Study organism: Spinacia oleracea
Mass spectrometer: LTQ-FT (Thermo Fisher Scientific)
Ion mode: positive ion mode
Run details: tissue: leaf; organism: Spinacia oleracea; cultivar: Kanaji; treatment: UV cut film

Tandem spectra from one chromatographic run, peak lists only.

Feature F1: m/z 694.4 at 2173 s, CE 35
Peak: 476.6 / 178
Peak: 564.1 / 999
Peak: 596.5 / 191
Peak: 680.9 / 909

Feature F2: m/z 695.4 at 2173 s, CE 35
Peak: 353.9 / 254
Peak: 359.2 / 241
Peak: 362.3 / 433
Peak: 475.2 / 408
Peak: 498.3 / 361
Peak: 597.0 / 770
Peak: 597.6 / 430
Peak: 660.3 / 544
Peak: 677.2 / 564
Peak: 677.9 / 999

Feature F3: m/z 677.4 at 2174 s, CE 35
Peak: 423.3 / 999
Peak: 466.2 / 670
Peak: 641.1 / 417
Peak: 659.5 / 668

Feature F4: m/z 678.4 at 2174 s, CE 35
Peak: 226.8 / 142
Peak: 257.4 / 135
Peak: 369.8 / 40
Peak: 398.1 / 77
Peak: 406.2 / 48
Peak: 424.1 / 90
Peak: 445.4 / 32
Peak: 464.2 / 77
Peak: 467.3 / 103
Peak: 536.9 / 399
Peak: 537.5 / 999
Peak: 610.4 / 71
Peak: 642.2 / 65
Peak: 650.4 / 75
Peak: 660.1 / 294

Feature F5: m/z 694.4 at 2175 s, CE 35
Peak: 335.3 / 335
Peak: 353.1 / 795
Peak: 435.3 / 260
Peak: 445.8 / 124
Peak: 497.3 / 999
Peak: 514.6 / 324
Peak: 594.3 / 248
Peak: 650.4 / 79
Peak: 659.3 / 168

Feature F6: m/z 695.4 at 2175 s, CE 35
Peak: 244.5 / 110
Peak: 261.3 / 265
Peak: 306.2 / 156
Peak: 309.4 / 228
Peak: 335.2 / 199
Peak: 336.2 / 288
Peak: 342.4 / 179
Peak: 353.2 / 93
Peak: 354.5 / 678
Peak: 432.1 / 104
Peak: 455.5 / 243
Peak: 498.1 / 803
Peak: 509.3 / 88
Peak: 515.5 / 449
Peak: 597.6 / 442
Peak: 659.1 / 179
Peak: 660.1 / 999
Peak: 663.1 / 232

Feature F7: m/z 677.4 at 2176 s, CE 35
Peak: 515.3 / 699
Peak: 617.3 / 999
Peak: 632.2 / 719

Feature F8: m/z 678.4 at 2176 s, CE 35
Peak: 261.3 / 68
Peak: 274.6 / 42
Peak: 278.5 / 26
Peak: 337.3 / 132
Peak: 338.9 / 74
Peak: 349.3 / 45
Peak: 369.4 / 95
Peak: 375.6 / 90
Peak: 391.6 / 125
Peak: 441.2 / 39
Peak: 453.0 / 36
Peak: 494.4 / 49
Peak: 498.6 / 122
Peak: 523.2 / 39
Peak: 536.2 / 61
Peak: 537.4 / 999
Peak: 632.0 / 94
Peak: 664.8 / 232

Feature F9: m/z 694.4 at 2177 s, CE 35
Peak: 497.4 / 999
Peak: 575.5 / 823

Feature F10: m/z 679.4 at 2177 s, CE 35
Peak: 227.4 / 220
Peak: 254.3 / 290
Peak: 276.1 / 155
Peak: 291.4 / 190
Peak: 308.0 / 191
Peak: 396.1 / 340
Peak: 510.4 / 626
Peak: 513.9 / 124
Peak: 520.5 / 160
Peak: 537.2 / 403
Peak: 538.5 / 999
Peak: 605.5 / 203
Peak: 618.2 / 152
Peak: 619.3 / 428
Peak: 635.5 / 141
Peak: 647.0 / 176
Peak: 661.7 / 161
Peak: 662.4 / 351

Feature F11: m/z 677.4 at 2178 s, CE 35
Peak: 325.5 / 999
Peak: 463.4 / 913
Peak: 641.4 / 483

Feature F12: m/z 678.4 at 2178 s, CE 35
Peak: 223.4 / 133
Peak: 227.3 / 75
Peak: 337.5 / 23
Peak: 477.5 / 28
Peak: 498.3 / 97
Peak: 519.6 / 108
Peak: 523.3 / 105
Peak: 536.8 / 38
Peak: 537.4 / 999
Peak: 564.3 / 29
Peak: 565.7 / 51
Peak: 604.4 / 170
Peak: 630.6 / 82
Peak: 633.6 / 33
Peak: 660.3 / 440
Peak: 664.9 / 266

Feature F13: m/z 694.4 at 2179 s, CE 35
Peak: 282.3 / 382
Peak: 344.1 / 579
Peak: 369.5 / 632
Peak: 421.2 / 685
Peak: 497.2 / 319
Peak: 530.4 / 999
Peak: 533.3 / 329
Peak: 595.6 / 639
Peak: 596.6 / 454

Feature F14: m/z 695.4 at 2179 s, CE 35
Peak: 269.2 / 711
Peak: 357.4 / 751
Peak: 359.2 / 575
Peak: 545.5 / 640
Peak: 555.4 / 465
Peak: 560.5 / 453
Peak: 564.3 / 619
Peak: 578.4 / 390
Peak: 579.5 / 385
Peak: 677.4 / 999

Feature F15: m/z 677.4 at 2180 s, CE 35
Peak: 338.8 / 145
Peak: 644.9 / 404
Peak: 659.2 / 999

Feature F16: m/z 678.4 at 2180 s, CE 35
Peak: 257.3 / 131
Peak: 280.7 / 52
Peak: 337.4 / 234
Peak: 429.5 / 62
Peak: 537.3 / 999
Peak: 621.3 / 162
Peak: 634.5 / 89
Peak: 650.5 / 47

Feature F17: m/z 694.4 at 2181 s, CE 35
Peak: 261.0 / 513
Peak: 321.3 / 351
Peak: 331.4 / 152
Peak: 353.1 / 231
Peak: 357.2 / 256
Peak: 370.3 / 391
Peak: 451.5 / 256
Peak: 452.3 / 664
Peak: 497.3 / 496
Peak: 514.3 / 183
Peak: 515.0 / 483
Peak: 577.4 / 799
Peak: 594.9 / 182
Peak: 596.5 / 205
Peak: 601.1 / 999
Peak: 613.4 / 272
Peak: 629.2 / 469
Peak: 659.1 / 781

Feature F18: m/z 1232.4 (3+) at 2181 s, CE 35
Peak: 526.1 / 144
Peak: 700.3 / 111
Peak: 713.7 / 88
Peak: 865.3 / 101
Peak: 946.7 / 119
Peak: 963.6 / 91
Peak: 1086.4 / 171
Peak: 1092.9 / 231
Peak: 1182.8 / 99
Peak: 1366.6 / 927
Peak: 1367.5 / 366
Peak: 1416.1 / 520
Peak: 1489.4 / 999
Peak: 1490.3 / 297
Peak: 1570.2 / 127
Peak: 1580.4 / 179
Peak: 1638.6 / 251
Peak: 1799.7 / 131

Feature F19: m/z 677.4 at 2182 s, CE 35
Peak: 325.2 / 999
Peak: 394.2 / 122
Peak: 513.4 / 549
Peak: 589.1 / 466
Peak: 617.1 / 298
Peak: 649.4 / 122
Peak: 660.5 / 108

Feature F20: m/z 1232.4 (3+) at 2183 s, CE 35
Peak: 700.2 / 166
Peak: 880.9 / 101
Peak: 946.1 / 97
Peak: 1092.5 / 223
Peak: 1126.8 / 94
Peak: 1183.5 / 166
Peak: 1211.5 / 121
Peak: 1212.4 / 287
Peak: 1366.0 / 182
Peak: 1366.7 / 999
Peak: 1367.5 / 189
Peak: 1374.6 / 109
Peak: 1416.1 / 227
Peak: 1489.5 / 871
Peak: 1490.2 / 256
Peak: 1546.5 / 96
Peak: 1595.0 / 111
Peak: 1637.9 / 97

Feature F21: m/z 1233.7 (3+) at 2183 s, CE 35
Peak: 700.1 / 125
Peak: 865.0 / 65
Peak: 964.1 / 61
Peak: 1077.2 / 89
Peak: 1078.2 / 52
Peak: 1092.8 / 294
Peak: 1183.4 / 127
Peak: 1211.8 / 195
Peak: 1212.6 / 70
Peak: 1366.5 / 362
Peak: 1367.2 / 663
Peak: 1416.2 / 186
Peak: 1416.8 / 283
Peak: 1489.2 / 96
Peak: 1490.1 / 999
Peak: 1491.2 / 67
Peak: 1638.5 / 219
Peak: 1639.4 / 91

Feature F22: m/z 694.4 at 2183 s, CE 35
Peak: 208.3 / 187
Peak: 261.2 / 178
Peak: 285.4 / 172
Peak: 335.2 / 132
Peak: 349.4 / 148
Peak: 353.4 / 173
Peak: 496.6 / 165
Peak: 497.3 / 175
Peak: 513.9 / 217
Peak: 530.1 / 188
Peak: 570.2 / 249
Peak: 595.4 / 125
Peak: 596.5 / 239
Peak: 609.7 / 364
Peak: 659.3 / 999
Peak: 662.4 / 264
Peak: 666.2 / 338
Peak: 677.6 / 216

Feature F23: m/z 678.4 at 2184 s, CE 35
Peak: 244.3 / 35
Peak: 332.9 / 96
Peak: 337.3 / 35
Peak: 504.4 / 52
Peak: 537.4 / 999
Peak: 550.4 / 60
Peak: 601.2 / 70
Peak: 618.4 / 210
Peak: 644.3 / 42
Peak: 650.2 / 68
Peak: 651.2 / 121
Peak: 660.6 / 106

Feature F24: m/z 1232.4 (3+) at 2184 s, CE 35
Peak: 663.4 / 68
Peak: 964.1 / 148
Peak: 1092.4 / 417
Peak: 1093.5 / 75
Peak: 1183.5 / 73
Peak: 1187.7 / 155
Peak: 1193.7 / 70
Peak: 1211.9 / 435
Peak: 1358.2 / 107
Peak: 1366.5 / 999
Peak: 1367.2 / 315
Peak: 1407.5 / 110
Peak: 1415.9 / 510
Peak: 1417.1 / 116
Peak: 1489.5 / 380
Peak: 1580.9 / 125
Peak: 1637.8 / 306
Peak: 1638.7 / 263

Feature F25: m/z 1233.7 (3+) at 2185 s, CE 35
Peak: 699.9 / 139
Peak: 865.1 / 74
Peak: 866.2 / 59
Peak: 964.1 / 118
Peak: 965.2 / 73
Peak: 1077.3 / 100
Peak: 1092.8 / 506
Peak: 1126.9 / 108
Peak: 1212.0 / 536
Peak: 1366.4 / 572
Peak: 1367.1 / 747
Peak: 1367.8 / 289
Peak: 1416.3 / 401
Peak: 1417.3 / 100
Peak: 1489.5 / 488
Peak: 1490.3 / 999
Peak: 1638.0 / 138
Peak: 1638.9 / 303

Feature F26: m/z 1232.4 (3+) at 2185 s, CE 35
Peak: 421.0 / 427
Peak: 435.2 / 888
Peak: 486.3 / 868
Peak: 579.5 / 294
Peak: 700.4 / 558
Peak: 865.1 / 268
Peak: 1308.3 / 682
Peak: 1325.8 / 243
Peak: 1366.4 / 796
Peak: 1430.7 / 320
Peak: 1456.6 / 553
Peak: 1489.1 / 642
Peak: 1637.9 / 453
Peak: 1638.8 / 512
Peak: 1653.6 / 474
Peak: 1759.6 / 999

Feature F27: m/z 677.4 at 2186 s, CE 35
Peak: 236.0 / 239
Peak: 284.4 / 157
Peak: 402.0 / 392
Peak: 447.4 / 122
Peak: 502.2 / 186
Peak: 508.4 / 110
Peak: 560.2 / 204
Peak: 582.9 / 298
Peak: 617.5 / 830
Peak: 619.3 / 240
Peak: 631.5 / 476
Peak: 645.4 / 146
Peak: 654.4 / 999
Peak: 659.7 / 255
Peak: 668.9 / 298

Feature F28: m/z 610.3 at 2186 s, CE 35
Peak: 174.1 / 29
Peak: 195.2 / 173
Peak: 224.1 / 30
Peak: 236.2 / 101
Peak: 336.2 / 25
Peak: 348.2 / 26
Peak: 365.3 / 130
Peak: 366.2 / 48
Peak: 368.1 / 103
Peak: 397.2 / 962
Peak: 398.2 / 222
Peak: 434.2 / 33
Peak: 436.1 / 137
Peak: 448.2 / 999
Peak: 449.3 / 227
Peak: 577.2 / 238
Peak: 578.3 / 79
Peak: 592.2 / 38

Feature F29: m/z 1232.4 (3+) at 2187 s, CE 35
Peak: 422.5 / 145
Peak: 513.2 / 191
Peak: 690.3 / 138
Peak: 865.1 / 170
Peak: 1092.7 / 323
Peak: 1150.1 / 230
Peak: 1212.3 / 148
Peak: 1251.8 / 151
Peak: 1366.4 / 999
Peak: 1367.3 / 382
Peak: 1415.9 / 401
Peak: 1416.7 / 426
Peak: 1431.2 / 140
Peak: 1489.5 / 576
Peak: 1490.4 / 478
Peak: 1628.7 / 167
Peak: 1629.8 / 151
Peak: 1637.8 / 693

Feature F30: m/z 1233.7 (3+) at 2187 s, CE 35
Peak: 700.1 / 160
Peak: 718.1 / 53
Peak: 865.1 / 138
Peak: 964.3 / 76
Peak: 965.0 / 103
Peak: 1077.7 / 65
Peak: 1092.6 / 488
Peak: 1183.3 / 121
Peak: 1184.1 / 90
Peak: 1212.0 / 466
Peak: 1366.6 / 850
Peak: 1367.3 / 772
Peak: 1416.1 / 381
Peak: 1416.9 / 279
Peak: 1489.5 / 754
Peak: 1490.4 / 999
Peak: 1589.7 / 60
Peak: 1638.4 / 310

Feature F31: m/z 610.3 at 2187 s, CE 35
Peak: 174.2 / 32
Peak: 195.1 / 163
Peak: 224.2 / 28
Peak: 236.3 / 87
Peak: 365.2 / 137
Peak: 366.2 / 56
Peak: 368.2 / 106
Peak: 397.2 / 999
Peak: 398.3 / 250
Peak: 434.2 / 28
Peak: 436.1 / 145
Peak: 437.3 / 25
Peak: 448.2 / 946
Peak: 449.2 / 224
Peak: 577.2 / 222
Peak: 578.3 / 78
Peak: 591.2 / 27
Peak: 592.2 / 29

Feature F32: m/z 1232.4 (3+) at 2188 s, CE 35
Peak: 760.5 / 999
Peak: 846.6 / 758
Peak: 987.4 / 686
Peak: 1489.2 / 591
Peak: 1698.8 / 793

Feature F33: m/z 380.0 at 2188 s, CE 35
Peak: 310.1 / 170
Peak: 311.2 / 509
Peak: 312.0 / 999

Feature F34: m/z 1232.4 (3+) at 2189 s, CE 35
Peak: 571.4 / 126
Peak: 964.1 / 182
Peak: 1077.1 / 361
Peak: 1092.5 / 679
Peak: 1127.3 / 124
Peak: 1141.6 / 209
Peak: 1183.5 / 343
Peak: 1211.7 / 293
Peak: 1366.0 / 196
Peak: 1366.8 / 999
Peak: 1367.5 / 109
Peak: 1416.2 / 386
Peak: 1489.0 / 366
Peak: 1489.8 / 966
Peak: 1493.3 / 130
Peak: 1629.4 / 108
Peak: 1638.1 / 353
Peak: 1638.9 / 125

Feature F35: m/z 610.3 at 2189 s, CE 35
Peak: 174.1 / 30
Peak: 195.1 / 179
Peak: 236.3 / 84
Peak: 365.2 / 141
Peak: 366.2 / 47
Peak: 368.2 / 109
Peak: 369.2 / 26
Peak: 397.2 / 969
Peak: 398.2 / 245
Peak: 434.1 / 36
Peak: 435.6 / 42
Peak: 436.2 / 97
Peak: 437.3 / 25
Peak: 448.2 / 999
Peak: 449.3 / 239
Peak: 577.2 / 229
Peak: 578.3 / 74
Peak: 592.2 / 43

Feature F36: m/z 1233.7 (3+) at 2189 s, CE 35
Peak: 700.1 / 82
Peak: 718.2 / 51
Peak: 865.0 / 80
Peak: 964.1 / 95
Peak: 965.3 / 88
Peak: 1077.3 / 53
Peak: 1092.6 / 345
Peak: 1211.8 / 132
Peak: 1212.5 / 173
Peak: 1366.1 / 148
Peak: 1366.9 / 999
Peak: 1367.8 / 150
Peak: 1416.1 / 119
Peak: 1416.7 / 235
Peak: 1489.1 / 59
Peak: 1489.9 / 937
Peak: 1490.8 / 347
Peak: 1638.7 / 235

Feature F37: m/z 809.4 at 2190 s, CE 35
Peak: 396.2 / 137
Peak: 629.8 / 70
Peak: 664.8 / 176
Peak: 667.5 / 82
Peak: 678.9 / 446
Peak: 680.4 / 265
Peak: 681.5 / 133
Peak: 697.4 / 239
Peak: 698.4 / 91
Peak: 722.0 / 85
Peak: 734.3 / 76
Peak: 735.4 / 380
Peak: 764.5 / 69
Peak: 780.4 / 999
Peak: 781.4 / 247
Peak: 790.4 / 151
Peak: 791.4 / 149
Peak: 792.3 / 96

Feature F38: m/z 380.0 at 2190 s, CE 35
Peak: 310.1 / 120
Peak: 311.2 / 457
Peak: 312.0 / 999

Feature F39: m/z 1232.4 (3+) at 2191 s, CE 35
Peak: 700.2 / 96
Peak: 865.0 / 83
Peak: 964.3 / 66
Peak: 1024.5 / 45
Peak: 1077.3 / 48
Peak: 1092.4 / 109
Peak: 1127.2 / 57
Peak: 1142.0 / 63
Peak: 1183.3 / 91
Peak: 1194.0 / 55
Peak: 1211.6 / 49
Peak: 1212.4 / 52
Peak: 1366.1 / 419
Peak: 1366.7 / 436
Peak: 1415.5 / 76
Peak: 1416.2 / 346
Peak: 1489.5 / 999
Peak: 1638.2 / 161

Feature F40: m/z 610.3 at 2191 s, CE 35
Peak: 174.2 / 32
Peak: 195.1 / 160
Peak: 224.2 / 33
Peak: 236.1 / 95
Peak: 348.2 / 24
Peak: 365.2 / 147
Peak: 366.2 / 36
Peak: 368.2 / 97
Peak: 397.2 / 999
Peak: 398.2 / 233
Peak: 434.2 / 26
Peak: 436.1 / 132
Peak: 437.2 / 27
Peak: 448.2 / 986
Peak: 449.2 / 215
Peak: 577.2 / 214
Peak: 578.3 / 92
Peak: 592.2 / 30

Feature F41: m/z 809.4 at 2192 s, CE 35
Peak: 335.4 / 72
Peak: 379.3 / 95
Peak: 535.5 / 104
Peak: 549.2 / 78
Peak: 552.4 / 67
Peak: 664.6 / 172
Peak: 678.8 / 350
Peak: 679.4 / 179
Peak: 680.3 / 263
Peak: 698.5 / 170
Peak: 721.5 / 69
Peak: 735.6 / 251
Peak: 763.2 / 77
Peak: 780.3 / 999
Peak: 781.3 / 371
Peak: 790.2 / 112
Peak: 791.2 / 454
Peak: 792.5 / 233

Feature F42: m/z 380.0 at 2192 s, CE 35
Peak: 310.1 / 116
Peak: 311.2 / 420
Peak: 312.0 / 999

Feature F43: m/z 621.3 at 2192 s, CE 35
Peak: 487.2 / 24
Peak: 529.2 / 21
Peak: 533.3 / 59
Peak: 561.3 / 999
Peak: 562.3 / 72
Peak: 589.2 / 88
Peak: 593.3 / 310

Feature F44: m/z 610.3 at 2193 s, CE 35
Peak: 174.2 / 33
Peak: 195.1 / 161
Peak: 224.1 / 32
Peak: 236.2 / 101
Peak: 365.2 / 133
Peak: 366.3 / 43
Peak: 368.2 / 108
Peak: 369.2 / 24
Peak: 397.2 / 912
Peak: 398.2 / 231
Peak: 434.2 / 28
Peak: 436.2 / 119
Peak: 437.1 / 29
Peak: 448.2 / 999
Peak: 449.3 / 214
Peak: 577.3 / 232
Peak: 578.2 / 85
Peak: 592.3 / 30

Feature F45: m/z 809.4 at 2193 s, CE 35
Peak: 379.0 / 41
Peak: 474.9 / 56
Peak: 552.3 / 40
Peak: 663.8 / 60
Peak: 665.5 / 140
Peak: 679.0 / 466
Peak: 680.4 / 186
Peak: 681.4 / 82
Peak: 697.3 / 162
Peak: 698.5 / 68
Peak: 706.1 / 39
Peak: 721.4 / 102
Peak: 735.5 / 333
Peak: 744.0 / 47
Peak: 780.4 / 999
Peak: 781.3 / 287
Peak: 791.4 / 227
Peak: 792.5 / 113

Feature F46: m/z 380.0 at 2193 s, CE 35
Peak: 310.0 / 87
Peak: 311.0 / 296
Peak: 311.9 / 999

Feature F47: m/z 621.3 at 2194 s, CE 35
Peak: 487.2 / 25
Peak: 529.2 / 22
Peak: 533.3 / 65
Peak: 561.2 / 999
Peak: 562.3 / 59
Peak: 589.2 / 82
Peak: 593.3 / 289
Peak: 594.2 / 21

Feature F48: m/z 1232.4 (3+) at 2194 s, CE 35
Peak: 701.2 / 187
Peak: 865.0 / 239
Peak: 910.4 / 171
Peak: 977.0 / 169
Peak: 1003.5 / 468
Peak: 1076.9 / 629
Peak: 1193.5 / 147
Peak: 1211.5 / 298
Peak: 1214.1 / 230
Peak: 1366.1 / 898
Peak: 1415.8 / 795
Peak: 1452.9 / 147
Peak: 1489.7 / 191
Peak: 1522.7 / 100
Peak: 1523.9 / 261
Peak: 1589.1 / 384
Peak: 1628.9 / 999
Peak: 1760.9 / 225

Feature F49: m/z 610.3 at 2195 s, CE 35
Peak: 174.1 / 42
Peak: 195.1 / 178
Peak: 224.2 / 33
Peak: 236.1 / 92
Peak: 337.2 / 25
Peak: 365.2 / 167
Peak: 366.3 / 55
Peak: 368.2 / 118
Peak: 369.2 / 31
Peak: 397.2 / 999
Peak: 398.2 / 235
Peak: 434.2 / 27
Peak: 436.2 / 106
Peak: 448.2 / 987
Peak: 449.2 / 244
Peak: 577.2 / 228
Peak: 578.3 / 100
Peak: 592.1 / 33

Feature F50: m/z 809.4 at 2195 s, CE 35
Peak: 379.6 / 120
Peak: 396.5 / 69
Peak: 481.2 / 63
Peak: 664.7 / 150
Peak: 665.5 / 75
Peak: 679.1 / 350
Peak: 680.3 / 152
Peak: 681.3 / 183
Peak: 697.4 / 205
Peak: 698.3 / 118
Peak: 721.5 / 199
Peak: 735.6 / 380
Peak: 773.2 / 88
Peak: 780.3 / 999
Peak: 781.3 / 621
Peak: 790.3 / 70
Peak: 791.3 / 238
Peak: 792.2 / 138

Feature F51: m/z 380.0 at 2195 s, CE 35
Peak: 310.1 / 102
Peak: 311.1 / 347
Peak: 311.9 / 999

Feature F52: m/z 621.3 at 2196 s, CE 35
Peak: 487.2 / 26
Peak: 533.3 / 69
Peak: 561.2 / 999
Peak: 562.2 / 89
Peak: 589.2 / 100
Peak: 593.2 / 299
Peak: 594.3 / 26

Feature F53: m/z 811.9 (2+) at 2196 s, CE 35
Peak: 666.4 / 220
Peak: 679.9 / 187
Peak: 680.6 / 519
Peak: 723.1 / 149
Peak: 728.1 / 84
Peak: 736.9 / 999
Peak: 738.0 / 76
Peak: 788.3 / 106
Peak: 789.1 / 84
Peak: 793.6 / 65
Peak: 995.4 / 40
Peak: 1066.4 / 77
Peak: 1164.5 / 87
Peak: 1165.5 / 175
Peak: 1166.5 / 73
Peak: 1221.5 / 43
Peak: 1222.5 / 121
Peak: 1223.4 / 49

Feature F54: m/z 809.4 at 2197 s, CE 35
Peak: 396.2 / 162
Peak: 651.7 / 117
Peak: 664.8 / 226
Peak: 678.7 / 414
Peak: 679.5 / 138
Peak: 680.5 / 371
Peak: 681.4 / 116
Peak: 697.4 / 219
Peak: 698.5 / 159
Peak: 718.3 / 106
Peak: 721.6 / 141
Peak: 735.3 / 721
Peak: 765.1 / 103
Peak: 780.4 / 999
Peak: 781.4 / 319
Peak: 787.1 / 107
Peak: 790.3 / 130
Peak: 791.4 / 337

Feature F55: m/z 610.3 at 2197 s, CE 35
Peak: 174.2 / 38
Peak: 195.1 / 158
Peak: 236.2 / 87
Peak: 336.2 / 30
Peak: 348.2 / 24
Peak: 365.2 / 147
Peak: 366.2 / 53
Peak: 368.1 / 98
Peak: 369.2 / 31
Peak: 397.2 / 999
Peak: 398.2 / 258
Peak: 436.1 / 131
Peak: 437.2 / 24
Peak: 448.2 / 945
Peak: 449.2 / 262
Peak: 577.2 / 223
Peak: 578.3 / 97
Peak: 592.2 / 34

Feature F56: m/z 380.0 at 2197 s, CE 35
Peak: 310.2 / 108
Peak: 311.2 / 332
Peak: 311.9 / 999

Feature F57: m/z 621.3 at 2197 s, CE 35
Peak: 487.2 / 20
Peak: 529.3 / 22
Peak: 533.3 / 56
Peak: 561.3 / 999
Peak: 562.3 / 75
Peak: 589.2 / 85
Peak: 593.3 / 301
Peak: 594.3 / 29

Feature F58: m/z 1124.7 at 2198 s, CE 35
Peak: 863.3 / 24
Peak: 864.4 / 38
Peak: 899.5 / 23
Peak: 949.5 / 27
Peak: 994.7 / 42
Peak: 995.6 / 100
Peak: 1037.6 / 21
Peak: 1038.6 / 63
Peak: 1062.6 / 21
Peak: 1065.8 / 427
Peak: 1066.6 / 999
Peak: 1067.5 / 80
Peak: 1096.6 / 39
Peak: 1105.7 / 65
Peak: 1106.6 / 285
Peak: 1107.7 / 26

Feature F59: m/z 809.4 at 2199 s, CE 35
Peak: 492.3 / 117
Peak: 664.8 / 155
Peak: 665.4 / 99
Peak: 678.8 / 525
Peak: 679.5 / 245
Peak: 680.4 / 181
Peak: 681.3 / 131
Peak: 697.5 / 148
Peak: 698.6 / 88
Peak: 721.4 / 129
Peak: 735.2 / 389
Peak: 735.9 / 193
Peak: 764.6 / 71
Peak: 780.3 / 999
Peak: 781.4 / 162
Peak: 790.7 / 153
Peak: 791.5 / 207
Peak: 792.4 / 150

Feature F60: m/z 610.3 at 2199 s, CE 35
Peak: 195.2 / 181
Peak: 224.2 / 33
Peak: 236.2 / 81
Peak: 336.4 / 33
Peak: 365.2 / 142
Peak: 366.3 / 51
Peak: 368.2 / 117
Peak: 369.3 / 25
Peak: 397.2 / 999
Peak: 398.3 / 244
Peak: 434.2 / 35
Peak: 436.1 / 108
Peak: 448.1 / 998
Peak: 449.1 / 242
Peak: 577.2 / 238
Peak: 578.3 / 83
Peak: 591.3 / 24
Peak: 592.3 / 28

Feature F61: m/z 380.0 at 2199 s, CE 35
Peak: 310.0 / 56
Peak: 311.1 / 302
Peak: 311.9 / 999

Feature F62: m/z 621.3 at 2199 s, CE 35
Peak: 487.2 / 24
Peak: 529.3 / 26
Peak: 533.3 / 71
Peak: 561.3 / 999
Peak: 562.3 / 77
Peak: 589.1 / 96
Peak: 593.3 / 283
Peak: 594.3 / 22

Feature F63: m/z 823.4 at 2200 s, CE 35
Peak: 344.5 / 61
Peak: 405.2 / 66
Peak: 422.3 / 68
Peak: 425.4 / 149
Peak: 531.4 / 121
Peak: 553.4 / 999
Peak: 648.3 / 75
Peak: 663.3 / 95
Peak: 677.4 / 90
Peak: 681.8 / 51
Peak: 683.1 / 358
Peak: 692.8 / 166
Peak: 703.1 / 370
Peak: 727.4 / 71
Peak: 749.4 / 83
Peak: 753.7 / 80
Peak: 780.3 / 58
Peak: 805.3 / 52

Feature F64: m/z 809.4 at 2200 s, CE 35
Peak: 583.5 / 96
Peak: 664.2 / 58
Peak: 665.4 / 102
Peak: 667.3 / 48
Peak: 678.7 / 373
Peak: 679.6 / 51
Peak: 680.4 / 170
Peak: 696.9 / 54
Peak: 697.5 / 193
Peak: 721.5 / 182
Peak: 730.0 / 67
Peak: 735.3 / 357
Peak: 763.3 / 95
Peak: 780.4 / 999
Peak: 781.5 / 382
Peak: 790.3 / 119
Peak: 791.3 / 356
Peak: 792.2 / 188

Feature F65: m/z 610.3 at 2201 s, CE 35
Peak: 174.2 / 32
Peak: 195.2 / 177
Peak: 224.2 / 29
Peak: 236.2 / 82
Peak: 336.2 / 32
Peak: 365.2 / 136
Peak: 366.2 / 64
Peak: 368.2 / 115
Peak: 397.2 / 979
Peak: 398.3 / 237
Peak: 434.2 / 25
Peak: 436.2 / 103
Peak: 437.2 / 27
Peak: 448.2 / 999
Peak: 449.3 / 235
Peak: 577.2 / 257
Peak: 578.3 / 78
Peak: 592.2 / 38

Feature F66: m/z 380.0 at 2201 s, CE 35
Peak: 310.0 / 86
Peak: 311.0 / 324
Peak: 311.9 / 999

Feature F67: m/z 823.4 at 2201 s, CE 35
Peak: 421.0 / 86
Peak: 423.4 / 119
Peak: 493.8 / 111
Peak: 543.4 / 72
Peak: 553.7 / 999
Peak: 600.0 / 61
Peak: 669.3 / 56
Peak: 681.6 / 76
Peak: 701.2 / 93
Peak: 702.7 / 96
Peak: 713.3 / 101
Peak: 740.4 / 105
Peak: 747.4 / 66
Peak: 779.7 / 61
Peak: 791.4 / 194
Peak: 805.1 / 199
Peak: 810.8 / 79
Peak: 813.6 / 107

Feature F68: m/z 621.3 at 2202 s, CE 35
Peak: 487.2 / 21
Peak: 529.1 / 23
Peak: 533.3 / 64
Peak: 561.3 / 999
Peak: 562.2 / 67
Peak: 589.2 / 81
Peak: 593.3 / 284
Peak: 594.3 / 20

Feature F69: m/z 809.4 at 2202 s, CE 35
Peak: 379.3 / 83
Peak: 437.4 / 92
Peak: 449.2 / 89
Peak: 461.2 / 86
Peak: 664.7 / 125
Peak: 665.4 / 74
Peak: 679.1 / 999
Peak: 680.4 / 471
Peak: 681.3 / 132
Peak: 697.5 / 284
Peak: 713.6 / 115
Peak: 735.3 / 264
Peak: 780.4 / 923
Peak: 781.5 / 519
Peak: 790.4 / 245
Peak: 791.4 / 348
Peak: 792.3 / 139
Peak: 795.4 / 98

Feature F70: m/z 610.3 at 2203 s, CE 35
Peak: 174.1 / 33
Peak: 195.2 / 163
Peak: 224.2 / 33
Peak: 236.2 / 109
Peak: 365.2 / 115
Peak: 366.2 / 49
Peak: 368.2 / 132
Peak: 369.2 / 31
Peak: 397.2 / 994
Peak: 398.2 / 245
Peak: 434.2 / 26
Peak: 436.1 / 145
Peak: 437.1 / 37
Peak: 448.2 / 999
Peak: 449.2 / 230
Peak: 577.2 / 219
Peak: 578.2 / 83
Peak: 592.3 / 33

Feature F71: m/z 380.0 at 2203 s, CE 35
Peak: 310.0 / 86
Peak: 311.0 / 328
Peak: 312.0 / 999

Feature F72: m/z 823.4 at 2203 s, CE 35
Peak: 347.3 / 147
Peak: 451.4 / 325
Peak: 499.6 / 95
Peak: 531.3 / 197
Peak: 548.1 / 425
Peak: 549.8 / 282
Peak: 553.5 / 999
Peak: 583.3 / 160
Peak: 609.6 / 125
Peak: 623.4 / 121
Peak: 633.4 / 151
Peak: 671.5 / 174
Peak: 689.2 / 319
Peak: 695.3 / 110
Peak: 725.7 / 118
Peak: 748.3 / 162
Peak: 779.2 / 294
Peak: 800.0 / 122

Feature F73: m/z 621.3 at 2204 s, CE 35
Peak: 529.2 / 28
Peak: 533.3 / 68
Peak: 561.2 / 999
Peak: 562.2 / 76
Peak: 589.2 / 95
Peak: 593.2 / 283
Peak: 594.2 / 20

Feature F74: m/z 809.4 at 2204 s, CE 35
Peak: 396.3 / 65
Peak: 407.1 / 69
Peak: 492.1 / 98
Peak: 549.4 / 98
Peak: 665.0 / 321
Peak: 678.7 / 370
Peak: 679.5 / 84
Peak: 680.4 / 225
Peak: 681.4 / 89
Peak: 697.4 / 250
Peak: 721.7 / 79
Peak: 735.3 / 667
Peak: 736.0 / 121
Peak: 741.8 / 60
Peak: 780.3 / 999
Peak: 781.4 / 579
Peak: 791.3 / 249
Peak: 792.2 / 115
